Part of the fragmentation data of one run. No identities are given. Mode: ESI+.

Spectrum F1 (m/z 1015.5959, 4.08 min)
DOMINANT (above 50% of base peak) | 462.265
MAJOR (15-50%) | 498.287 480.277 464.277 463.269
MINOR (4-15%) | 516.298 482.287 481.280 465.281 337.252

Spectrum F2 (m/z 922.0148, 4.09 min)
DOMINANT (above 50% of base peak) | 922.011
MAJOR (15-50%) | 462.265
MINOR (4-15%) | 498.281 480.274 464.280 463.270 337.251
TRACE (below 4%) | 465.294 465.268 353.248

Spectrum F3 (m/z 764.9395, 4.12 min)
DOMINANT (above 50% of base peak) | 520.270 498.288 480.279 462.263
MAJOR (15-50%) | 521.269 499.292 481.283 463.271 355.261 337.251

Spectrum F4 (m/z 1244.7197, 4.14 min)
DOMINANT (above 50% of base peak) | 498.287
MAJOR (15-50%) | 997.588 499.291 464.281
MINOR (4-15%) | 999.602 998.589 995.574 500.296 482.292 480.273

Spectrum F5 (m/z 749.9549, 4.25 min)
DOMINANT (above 50% of base peak) | 464.281
MAJOR (15-50%) | 465.285
MINOR (4-15%) | 482.294 466.284
TRACE (below 4%) | 500.297 483.296 480.273 462.269 339.265 201.164

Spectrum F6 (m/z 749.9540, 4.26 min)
DOMINANT (above 50% of base peak) | 464.281
MAJOR (15-50%) | 465.284
MINOR (4-15%) | 482.293 466.283
TRACE (below 4%) | 500.302 483.296 480.274 462.264 339.267 208.063

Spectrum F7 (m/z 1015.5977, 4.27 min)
DOMINANT (above 50% of base peak) | 464.280
MAJOR (15-50%) | 482.290 480.276 465.283 462.268
MINOR (4-15%) | 523.289 522.285 498.287 466.281 463.270

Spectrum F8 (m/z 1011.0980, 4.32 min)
DOMINANT (above 50% of base peak) | 522.286 500.304 482.291 464.281
MAJOR (15-50%) | 523.287 501.307 465.282
MINOR (4-15%) | 999.605 498.287 483.297

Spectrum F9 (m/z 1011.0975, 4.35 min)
DOMINANT (above 50% of base peak) | 522.285 500.303 464.282
MAJOR (15-50%) | 999.610 523.292 501.307 483.295 482.292 465.286
MINOR (4-15%) | 462.268

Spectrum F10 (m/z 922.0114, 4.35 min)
DOMINANT (above 50% of base peak) | 922.015 464.283
MAJOR (15-50%) | 500.303 482.290 465.284
MINOR (4-15%) | 483.290 466.285 403.164 339.265
TRACE (below 4%) | 501.308

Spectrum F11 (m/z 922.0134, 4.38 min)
DOMINANT (above 50% of base peak) | 922.013 464.281
MAJOR (15-50%) | 465.285
MINOR (4-15%) | 500.304 482.298 466.292 462.256 405.181 403.167
TRACE (below 4%) | 483.299

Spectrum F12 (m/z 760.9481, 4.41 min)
DOMINANT (above 50% of base peak) | 522.285 464.281
MAJOR (15-50%) | 523.289 504.275 482.291 465.286
MINOR (4-15%) | 500.297 486.262 466.277 184.073

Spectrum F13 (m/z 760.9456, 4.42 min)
DOMINANT (above 50% of base peak) | 522.284 464.282
MAJOR (15-50%) | 523.287 504.274 465.287
MINOR (4-15%) | 500.303 486.257 482.293 466.277 397.272

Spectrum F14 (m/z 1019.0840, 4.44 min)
DOMINANT (above 50% of base peak) | 522.282 500.304 464.282
MAJOR (15-50%) | 501.306 483.296 482.291 480.277 465.286 462.269
MINOR (4-15%) | 498.283

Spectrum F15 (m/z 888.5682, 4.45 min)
DOMINANT (above 50% of base peak) | 464.282
MAJOR (15-50%) | 465.282 371.254
MINOR (4-15%) | 500.301 482.293 466.282 389.266 372.258 353.246 339.268

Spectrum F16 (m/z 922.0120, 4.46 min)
DOMINANT (above 50% of base peak) | 922.011 464.281
MAJOR (15-50%) | 465.285
MINOR (4-15%) | 501.310 500.303 482.296 466.287 339.270
TRACE (below 4%) | 483.299 464.155

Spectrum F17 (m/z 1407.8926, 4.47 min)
DOMINANT (above 50% of base peak) | 500.302
MAJOR (15-50%) | 1000.607 999.603 501.306 482.293 464.282
MINOR (4-15%) | 1001.604 502.305 483.299 465.285

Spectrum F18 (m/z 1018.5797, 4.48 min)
DOMINANT (above 50% of base peak) | 522.284 500.302 464.280
MAJOR (15-50%) | 501.309 498.286 482.288 480.276 465.284 462.268
MINOR (4-15%) | 523.286

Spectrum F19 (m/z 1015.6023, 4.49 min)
DOMINANT (above 50% of base peak) | 464.281
MAJOR (15-50%) | 522.287 500.304 482.292 465.285 462.265
MINOR (4-15%) | 523.285 480.278 466.284 463.269

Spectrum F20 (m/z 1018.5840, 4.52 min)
DOMINANT (above 50% of base peak) | 522.284 500.303 464.281
MAJOR (15-50%) | 501.309 498.289 483.295 482.290 480.278 465.285 462.268

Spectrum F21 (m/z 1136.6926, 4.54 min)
DOMINANT (above 50% of base peak) | 464.282
MAJOR (15-50%) | 500.304 482.295 465.284
MINOR (4-15%) | 637.267 501.304 483.300 466.280
TRACE (below 4%) | 464.152 427.136

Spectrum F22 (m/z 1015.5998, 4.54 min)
DOMINANT (above 50% of base peak) | 464.282
MAJOR (15-50%) | 522.284 500.303 482.292 465.284 462.266
MINOR (4-15%) | 523.289 483.296 480.275 466.283

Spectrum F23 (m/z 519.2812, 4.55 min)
DOMINANT (above 50% of base peak) | 486.263 464.281
MAJOR (15-50%) | 504.272 502.229 465.283 462.259 397.273 339.264 148.004
MINOR (4-15%) | 208.064

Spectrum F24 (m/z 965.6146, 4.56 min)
DOMINANT (above 50% of base peak) | 464.282 430.294 412.283
MAJOR (15-50%) | 466.314 465.285 448.304 431.296 413.286 337.251
MINOR (4-15%) | 482.291

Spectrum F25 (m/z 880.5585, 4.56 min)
DOMINANT (above 50% of base peak) | 464.281
MAJOR (15-50%) | 465.283
MINOR (4-15%) | 500.304 483.298 482.295 466.286 339.269
TRACE (below 4%) | 384.193 224.128 126.022

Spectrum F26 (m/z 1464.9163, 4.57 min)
DOMINANT (above 50% of base peak) | 965.620 500.303 466.316
MAJOR (15-50%) | 999.603 966.613 501.305 482.290 467.321 464.283 448.306

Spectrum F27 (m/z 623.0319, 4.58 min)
DOMINANT (above 50% of base peak) | 623.031 540.006
MAJOR (15-50%) | 558.017 477.989 475.994 455.987 415.973 413.978 393.971
MINOR (4-15%) | 541.010

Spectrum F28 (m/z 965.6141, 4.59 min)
DOMINANT (above 50% of base peak) | 464.282
MAJOR (15-50%) | 482.289 465.284 430.294 412.282
MINOR (4-15%) | 500.303 466.294 448.306 413.288 337.250

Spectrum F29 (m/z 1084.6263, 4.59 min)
DOMINANT (above 50% of base peak) | 464.282
MAJOR (15-50%) | 500.304 482.295 465.284
MINOR (4-15%) | 501.305 483.295 466.285 373.271 355.261
TRACE (below 4%) | 356.263

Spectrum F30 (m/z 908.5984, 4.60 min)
DOMINANT (above 50% of base peak) | 464.281
MAJOR (15-50%) | 465.285
MINOR (4-15%) | 500.303 483.295 482.291 466.283 339.267
TRACE (below 4%) | 501.305 355.263 340.274

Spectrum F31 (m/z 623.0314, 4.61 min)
DOMINANT (above 50% of base peak) | 623.031 540.006
MAJOR (15-50%) | 558.017 477.990 475.994 455.986 415.973 393.968
MINOR (4-15%) | 413.978 331.953

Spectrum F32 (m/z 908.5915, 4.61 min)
DOMINANT (above 50% of base peak) | 464.281
MAJOR (15-50%) | 465.284
MINOR (4-15%) | 500.303 482.293 466.281 339.264
TRACE (below 4%) | 501.307 483.295 328.159 126.021

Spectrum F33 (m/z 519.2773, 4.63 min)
DOMINANT (above 50% of base peak) | 486.261 464.280 148.005
MAJOR (15-50%) | 504.274 502.226 465.286 462.260 397.271 339.265
MINOR (4-15%) | 466.281

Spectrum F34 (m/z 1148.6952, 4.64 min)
DOMINANT (above 50% of base peak) | 464.281
MAJOR (15-50%) | 500.304 482.292 465.285
MINOR (4-15%) | 501.303 483.294 466.281
TRACE (below 4%) | 502.297 484.301 339.265

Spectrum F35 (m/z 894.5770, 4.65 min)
DOMINANT (above 50% of base peak) | 464.281
MAJOR (15-50%) | 466.285 465.285
MINOR (4-15%) | 500.302 483.296 482.291 401.206 339.268
TRACE (below 4%) | 399.264 159.116

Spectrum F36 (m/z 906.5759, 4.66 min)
DOMINANT (above 50% of base peak) | 464.281
MAJOR (15-50%) | 482.291 465.284
MINOR (4-15%) | 500.302 483.295 466.283 339.267
TRACE (below 4%) | 501.306 484.294 340.270

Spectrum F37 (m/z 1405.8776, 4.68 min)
DOMINANT (above 50% of base peak) | 999.604 500.302
MAJOR (15-50%) | 1001.606 1000.607 501.306 482.292 464.282
MINOR (4-15%) | 502.303 483.295 465.284

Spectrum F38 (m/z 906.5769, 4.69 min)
DOMINANT (above 50% of base peak) | 464.281
MAJOR (15-50%) | 482.292 465.286
MINOR (4-15%) | 500.303 483.295 466.283 339.267
TRACE (below 4%) | 501.305 467.281 340.272

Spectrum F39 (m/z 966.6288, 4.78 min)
DOMINANT (above 50% of base peak) | 464.282
MAJOR (15-50%) | 482.294 465.284
MINOR (4-15%) | 522.284 501.312 500.303 483.299 466.280 339.265
TRACE (below 4%) | 523.281

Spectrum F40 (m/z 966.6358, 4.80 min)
DOMINANT (above 50% of base peak) | 464.282
MAJOR (15-50%) | 500.302 482.292 465.285
MINOR (4-15%) | 501.305 483.296 466.284 413.303
TRACE (below 4%) | 414.308 339.268

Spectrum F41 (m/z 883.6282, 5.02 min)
DOMINANT (above 50% of base peak) | 355.262
MAJOR (15-50%) | 472.301 373.272 356.266
MINOR (4-15%) | 473.301 439.318 425.338 374.273 189.159 175.150

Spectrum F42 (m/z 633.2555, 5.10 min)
DOMINANT (above 50% of base peak) | 299.138
MAJOR (15-50%) | 633.250 459.346 300.143
MINOR (4-15%) | 429.162 427.153 383.325 327.128 255.119 205.097

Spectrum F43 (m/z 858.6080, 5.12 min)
DOMINANT (above 50% of base peak) | 414.298
MAJOR (15-50%) | 432.310 415.302
MINOR (4-15%) | 450.320 433.312 339.266
TRACE (below 4%) | 451.320 447.308 416.306 355.261

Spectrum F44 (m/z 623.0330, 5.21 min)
DOMINANT (above 50% of base peak) | 623.032 540.007
MAJOR (15-50%) | 558.017 477.990 475.994 455.988 393.968
MINOR (4-15%) | 541.010 415.973 413.978

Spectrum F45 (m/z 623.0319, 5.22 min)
DOMINANT (above 50% of base peak) | 623.033 540.006
MAJOR (15-50%) | 558.016 477.988 475.995 455.987 393.969
MINOR (4-15%) | 541.010 415.973 413.975

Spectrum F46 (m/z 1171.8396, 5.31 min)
DOMINANT (above 50% of base peak) | 391.282 373.272
MAJOR (15-50%) | 392.286 374.275 355.262
MINOR (4-15%) | 781.562 375.278 356.265 337.252
TRACE (below 4%) | 782.562

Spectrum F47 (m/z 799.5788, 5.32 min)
DOMINANT (above 50% of base peak) | 373.272 355.262
MAJOR (15-50%) | 413.264 391.283 374.277 356.264
MINOR (4-15%) | 408.311 392.286 357.268 337.250

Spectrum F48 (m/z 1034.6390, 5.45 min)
DOMINANT (above 50% of base peak) | 518.322 481.296 463.285 383.329 184.074
MAJOR (15-50%) | 482.301 464.292 401.337 384.333 365.319

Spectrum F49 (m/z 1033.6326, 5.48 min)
DOMINANT (above 50% of base peak) | 518.322 481.295 383.328
MAJOR (15-50%) | 519.324 482.299 464.288 463.285 401.339 365.319 184.074

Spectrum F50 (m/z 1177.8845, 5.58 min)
DOMINANT (above 50% of base peak) | 357.276
MAJOR (15-50%) | 358.280
MINOR (4-15%) | 375.288
TRACE (below 4%) | 786.597 785.592 393.299 376.291 359.283 339.267

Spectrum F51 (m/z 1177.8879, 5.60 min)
DOMINANT (above 50% of base peak) | 357.276
MAJOR (15-50%) | 358.280
MINOR (4-15%) | 375.288
TRACE (below 4%) | 494.324 376.290 373.273 359.284 355.260 339.267 184.076

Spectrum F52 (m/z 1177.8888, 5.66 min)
DOMINANT (above 50% of base peak) | 357.277
MAJOR (15-50%) | 375.288 358.281
MINOR (4-15%) | 786.596 785.592 376.292 339.267
TRACE (below 4%) | 787.600 767.583 359.285

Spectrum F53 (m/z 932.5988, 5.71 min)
DOMINANT (above 50% of base peak) | 542.318 184.073
MAJOR (15-50%) | 544.336 543.324 483.246
MINOR (4-15%) | 520.337 484.245 185.076 146.982 104.107

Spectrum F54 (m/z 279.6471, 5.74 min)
DOMINANT (above 50% of base peak) | 184.075
MAJOR (15-50%) | 240.100 228.978 216.980 104.107
MINOR (4-15%) | 190.963 185.078 149.013 131.004 112.990

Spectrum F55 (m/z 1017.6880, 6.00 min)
DOMINANT (above 50% of base peak) | 522.354 496.338 184.073
MAJOR (15-50%) | 523.357 520.341 497.341
MINOR (4-15%) | 1017.686 544.337 518.318 104.108

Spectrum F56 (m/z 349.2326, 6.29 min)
DOMINANT (above 50% of base peak) | 349.236
MINOR (4-15%) | 307.166 249.161 217.173 209.112 185.082 181.058 149.132 147.100 135.081

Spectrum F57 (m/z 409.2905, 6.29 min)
DOMINANT (above 50% of base peak) | 409.291
MAJOR (15-50%) | 184.074
MINOR (4-15%) | 343.222 255.712 209.113 161.134 147.994 121.069 119.084 107.085

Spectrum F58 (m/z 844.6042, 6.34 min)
DOMINANT (above 50% of base peak) | 546.350 487.279
MAJOR (15-50%) | 547.359 488.284 341.302 184.074 146.981 104.108
MINOR (4-15%) | 518.329 459.248

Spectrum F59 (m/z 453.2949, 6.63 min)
DOMINANT (above 50% of base peak) | 453.294
MAJOR (15-50%) | 411.248
MINOR (4-15%) | 412.255
TRACE (below 4%) | 222.162 184.075 183.124 171.117 159.114 147.112 133.096

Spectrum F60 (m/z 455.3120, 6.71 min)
DOMINANT (above 50% of base peak) | 455.309
MINOR (4-15%) | 413.272
TRACE (below 4%) | 453.295 447.235 412.250 379.234 185.131 175.152 123.118 119.084

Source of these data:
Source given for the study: animalia
Mass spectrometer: maXis
Preparation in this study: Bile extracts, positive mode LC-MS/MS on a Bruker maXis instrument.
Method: positive mode LC-MS/MS, maXis
Material: bile
Data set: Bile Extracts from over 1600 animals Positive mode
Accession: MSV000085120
